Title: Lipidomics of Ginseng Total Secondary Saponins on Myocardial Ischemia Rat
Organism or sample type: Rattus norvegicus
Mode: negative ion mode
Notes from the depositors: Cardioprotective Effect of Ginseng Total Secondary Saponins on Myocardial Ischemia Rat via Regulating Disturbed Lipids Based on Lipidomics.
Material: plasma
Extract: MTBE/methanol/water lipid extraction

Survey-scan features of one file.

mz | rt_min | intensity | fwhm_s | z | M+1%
569.278 | 9.17 | 2.2e3 | 11 | - | -
1091.426 | 9.17 | 2.1e3 | 7 | 3 | 159
568.656 | 9.17 | 2.0e3 | 10 | 2 | 60
568.621 | 9.17 | 1.9e3 | 6 | - | -
569.220 | 9.17 | 1.7e3 | 11 | - | -
545.854 | 9.17 | 1.7e3 | 10 | - | -
568.678 | 9.17 | 1.7e3 | 9 | 3 | 71
568.661 | 9.17 | 1.7e3 | 18 | 2 | 91
568.061 | 9.17 | 1.6e3 | 19 | - | -
568.703 | 9.17 | 1.5e3 | 7 | 3 | 118
1091.459 | 9.17 | 1.4e3 | 10 | 3 | 290
567.953 | 9.17 | 1.2e3 | 9 | - | -
567.753 | 9.17 | 1.1e3 | 13 | 3 | 153
567.969 | 9.17 | 1.0e3 | 11 | - | -
725.509 | 9.19 | 4.6e3 | 13 | - | -
838.594 | 9.19 | 3.7e3 | 14 | - | -
794.593 | 9.20 | 5.9e3 | 6 | - | -
677.498 | 9.20 | 4.0e3 | 13 | - | -
699.324 | 9.20 | 2.1e3 | 7 | - | -
568.142 | 9.20 | 1.9e3 | 15 | - | -
480.303 | 9.22 | 5.1e3 | 9 | - | -
653.340 | 9.22 | 4.1e3 | 8 | - | -
791.491 | 9.24 | 5.4e3 | 8 | - | -
627.409 | 9.24 | 4.3e3 | 8 | - | -
600.390 | 9.26 | 7.3e3 | 9 | - | -
704.337 | 9.26 | 6.2e3 | 10 | - | -
742.500 | 9.26 | 3.5e3 | 7 | - | -
740.475 | 9.26 | 1.7e3 | 5 | - | -
602.387 | 9.27 | 2.1e3 | 7 | - | -
508.333 | 9.29 | 2.0e3 | 7 | - | -
611.368 | 9.33 | 3.8e3 | 4 | - | -
584.350 | 9.35 | 4.2e3 | 7 | - | -
534.358 | 9.37 | 2.8e3 | 5 | - | -
582.369 | 9.49 | 2.6e3 | 10 | - | -
730.408 | 9.51 | 3.9e3 | 4 | - | -
742.500 | 9.51 | 3.7e3 | 12 | - | -
552.368 | 9.53 | 5.7e3 | 8 | - | -
716.475 | 9.53 | 3.8e3 | 13 | - | -
610.419 | 9.53 | 3.2e3 | 7 | - | -
620.394 | 9.57 | 3.0e3 | 5 | - | -
966.665 | 9.57 | 1.9e3 | 5 | - | -
596.394 | 9.60 | 2.4e3 | 7 | - | -
650.366 | 9.62 | 5.6e3 | 14 | - | -
522.357 | 9.62 | 4.4e3 | 8 | - | -
677.456 | 9.62 | 3.0e3 | 5 | - | -
572.350 | 9.62 | 2.8e3 | 13 | - | -
464.315 | 9.62 | 2.5e3 | 5 | - | -
599.369 | 9.64 | 2.5e3 | 15 | - | -
588.331 | 9.64 | 1.5e3 | 11 | - | -
714.413 | 9.71 | 2.0e3 | 8 | - | -
826.601 | 9.73 | 1.9e3 | 10 | - | -
629.456 | 9.77 | 4.8e3 | 5 | - | -
540.332 | 9.77 | 3.6e3 | 27 | - | -
566.348 | 9.77 | 1.4e3 | 9 | - | -
981.741 | 9.79 | 4.1e3 | 7 | - | -
602.387 | 9.79 | 1.6e3 | 7 | - | -
713.455 | 9.79 | 1.3e3 | 12 | - | -
949.673 | 9.80 | 6.4e3 | 13 | 1 | 46
583.474 | 9.80 | 6.0e3 | 3 | - | -
939.645 | 9.80 | 5.0e3 | 9 | 1 | 59
559.474 | 9.80 | 4.7e3 | 5 | - | -
1003.692 | 9.80 | 2.9e3 | 8 | 1 | 76
966.664 | 9.82 | 5.0e3 | 9 | 1 | 68
1017.707 | 9.82 | 2.1e3 | 5 | - | -
627.410 | 9.84 | 5.3e3 | 17 | 1 | 27
684.366 | 9.86 | 5.8e3 | 4 | - | -
600.391 | 9.86 | 3.7e3 | 13 | - | -
728.392 | 9.93 | 6.3e3 | 5 | 1 | 45
748.374 | 10.02 | 4.6e3 | 4 | - | -
664.382 | 10.08 | 3.8e3 | 8 | - | -
792.409 | 10.22 | 6.5e3 | 7 | 1 | 63
600.391 | 10.22 | 5.6e3 | 19 | - | -
782.380 | 10.22 | 4.7e3 | 4 | - | -
746.403 | 10.22 | 4.5e3 | 4 | - | -
740.476 | 10.22 | 2.1e3 | 11 | - | -
939.644 | 10.24 | 7.1e3 | 7 | 1 | 39
855.585 | 10.24 | 5.4e3 | 9 | - | -
949.673 | 10.24 | 5.4e3 | 22 | - | -
610.419 | 10.24 | 5.3e3 | 7 | - | -
966.663 | 10.24 | 3.9e3 | 5 | - | -
628.413 | 10.24 | 2.2e3 | 17 | - | -
740.459 | 10.24 | 8.9e2 | 11 | - | -
1143.812 | 10.26 | 4.4e3 | 4 | - | -
533.293 | 10.28 | 7.3e3 | 8 | - | -
601.280 | 10.28 | 4.7e3 | 4 | - | -
669.268 | 10.28 | 2.8e3 | 4 | - | -
568.363 | 10.33 | 7.3e3 | 39 | - | -
838.594 | 10.40 | 5.1e3 | 5 | - | -
413.279 | 10.40 | 1.7e3 | 5 | - | -
939.644 | 10.42 | 6.4e3 | 5 | 1 | 41
716.475 | 10.42 | 5.8e3 | 8 | - | -
966.664 | 10.42 | 4.8e3 | 7 | 1 | 63
677.498 | 10.42 | 4.5e3 | 8 | - | -
627.409 | 10.44 | 5.7e3 | 22 | - | -
608.431 | 10.44 | 4.6e3 | 5 | - | -
601.394 | 10.44 | 2.1e3 | 8 | - | -
610.410 | 10.48 | 1.9e3 | 10 | - | -
479.321 | 10.51 | 5.0e3 | 7 | - | -
997.675 | 10.51 | 4.3e3 | 4 | - | -
799.430 | 10.53 | 7.3e3 | 3 | - | -
757.403 | 10.61 | 2.3e3 | 7 | - | -
745.387 | 10.61 | 1.7e3 | 5 | - | -
744.126 | 10.61 | 1.1e3 | 5 | - | -
731.460 | 10.62 | 5.1e3 | 4 | - | -
736.438 | 10.62 | 1.0e3 | 8 | - | -
634.447 | 10.64 | 4.1e3 | 7 | - | -
603.452 | 10.64 | 2.4e3 | 4 | - | -
734.564 | 10.64 | 9.5e2 | 5 | - | -
737.360 | 10.66 | 9.6e2 | 8 | - | -
607.423 | 10.73 | 4.7e3 | 5 | - | -
698.418 | 10.95 | 3.1e3 | 10 | - | -
939.645 | 10.97 | 4.1e3 | 11 | - | -
838.595 | 10.97 | 2.4e3 | 15 | - | -
600.391 | 10.99 | 6.1e3 | 7 | - | -
966.665 | 10.99 | 3.6e3 | 3 | - | -
744.424 | 10.99 | 3.4e3 | 10 | - | -
725.509 | 10.99 | 1.7e3 | 5 | - | -
621.438 | 11.01 | 6.1e3 | 5 | 1 | 37
836.569 | 11.02 | 1.2e3 | 4 | - | -
610.446 | 11.06 | 4.2e3 | 4 | - | -
894.478 | 11.08 | 7.1e3 | 4 | - | -
911.468 | 11.08 | 4.5e3 | 4 | - | -
740.477 | 11.08 | 1.8e3 | 10 | - | -
636.461 | 11.12 | 5.0e3 | 4 | - | -
637.350 | 11.30 | 6.4e3 | 5 | - | -
717.519 | 11.30 | 5.2e3 | 4 | - | -
715.366 | 11.30 | 3.4e3 | 9 | - | -
615.367 | 11.30 | 2.5e3 | 4 | - | -
664.368 | 11.32 | 7.0e3 | 7 | 1 | 28
601.373 | 11.32 | 6.5e3 | 7 | - | -
1159.794 | 11.32 | 6.0e3 | 4 | 1 | 82
642.387 | 11.32 | 5.0e3 | 5 | - | -
790.458 | 11.39 | 5.8e3 | 3 | - | -
817.552 | 11.41 | 4.0e3 | 4 | 1 | 65
828.483 | 11.48 | 3.5e3 | 5 | - | -
904.575 | 11.50 | 9.5e2 | 8 | - | -
763.562 | 11.53 | 4.9e3 | 8 | - | -
818.490 | 11.59 | 3.6e3 | 4 | - | -
649.433 | 11.61 | 3.9e3 | 5 | - | -
804.474 | 11.63 | 6.9e3 | 5 | 1 | 62
768.497 | 11.63 | 4.2e3 | 4 | - | -
814.502 | 11.63 | 3.6e3 | 8 | 1 | 81
568.363 | 11.63 | 3.4e3 | 21 | - | -
740.475 | 11.70 | 4.2e3 | 7 | - | -
888.457 | 11.72 | 5.2e3 | 5 | - | -
628.413 | 11.72 | 3.4e3 | 16 | - | -
505.355 | 11.72 | 3.1e3 | 7 | - | -
740.457 | 11.72 | 1.5e3 | 18 | - | -
905.520 | 11.73 | 3.9e3 | 6 | - | -
575.456 | 11.73 | 3.5e3 | 4 | - | -
856.586 | 11.73 | 2.5e3 | 6 | - | -
853.531 | 11.73 | 1.3e3 | 11 | - | -
616.462 | 11.75 | 6.8e3 | 5 | - | -
826.539 | 11.75 | 5.4e3 | 5 | 1 | 36
479.357 | 11.75 | 4.8e3 | 5 | - | -
769.502 | 11.75 | 3.4e3 | 10 | - | -
831.555 | 11.75 | 1.8e3 | 5 | - | -
828.514 | 11.75 | 1.7e3 | 5 | - | -
575.470 | 11.75 | 1.5e3 | 6 | - | -
830.225 | 11.75 | 1.3e3 | 6 | - | -
743.397 | 11.77 | 6.6e3 | 6 | 1 | 38
809.537 | 11.77 | 5.3e3 | 4 | - | -
426.789 | 11.77 | 2.6e3 | 10 | - | -
826.514 | 11.77 | 2.5e3 | 7 | - | -
1003.690 | 11.77 | 2.0e3 | 6 | - | -
713.455 | 11.77 | 2.0e3 | 4 | - | -
610.419 | 11.77 | 1.7e3 | 11 | - | -
836.563 | 11.77 | 1.5e3 | 7 | - | -
713.501 | 11.77 | 1.5e3 | 9 | - | -
713.431 | 11.77 | 1.1e3 | 15 | - | -
715.437 | 11.77 | 1.1e3 | 9 | - | -
685.530 | 11.79 | 6.0e3 | 5 | - | -
950.675 | 11.79 | 3.4e3 | 13 | - | -
828.481 | 11.79 | 1.6e3 | 8 | - | -
557.459 | 11.80 | 6.0e3 | 9 | - | -
413.279 | 11.80 | 5.7e3 | 11 | - | -
803.509 | 11.80 | 5.1e3 | 8 | 1 | 45
555.442 | 11.80 | 3.4e3 | 9 | - | -
725.511 | 11.80 | 1.5e3 | 19 | - | -
838.595 | 11.82 | 3.0e3 | 13 | - | -
677.498 | 11.82 | 2.9e3 | 18 | - | -
814.517 | 11.82 | 1.8e3 | 5 | - | -
916.535 | 11.84 | 3.8e3 | 7 | - | -
838.517 | 11.84 | 2.9e3 | 12 | - | -
966.550 | 11.86 | 6.2e3 | 8 | 1 | 41
768.496 | 11.86 | 2.3e3 | 4 | - | -
805.411 | 11.86 | 1.9e3 | 17 | - | -
949.510 | 11.88 | 2.0e3 | 12 | - | -
741.529 | 11.88 | 7.9e2 | 4 | - | -
821.583 | 11.90 | 6.4e3 | 7 | 1 | 51
818.557 | 11.91 | 6.0e3 | 4 | - | -
753.460 | 11.91 | 4.6e3 | 7 | - | -
762.509 | 11.91 | 4.5e3 | 5 | - | -
740.476 | 11.91 | 2.6e3 | 11 | - | -
713.366 | 11.91 | 8.3e2 | 10 | - | -
907.536 | 11.93 | 4.4e3 | 7 | 1 | 49
764.503 | 11.93 | 2.3e3 | 11 | - | -
932.521 | 11.95 | 3.2e3 | 5 | 1 | 49
1010.537 | 11.95 | 2.4e3 | 4 | - | -
815.544 | 11.95 | 1.7e3 | 7 | - | -
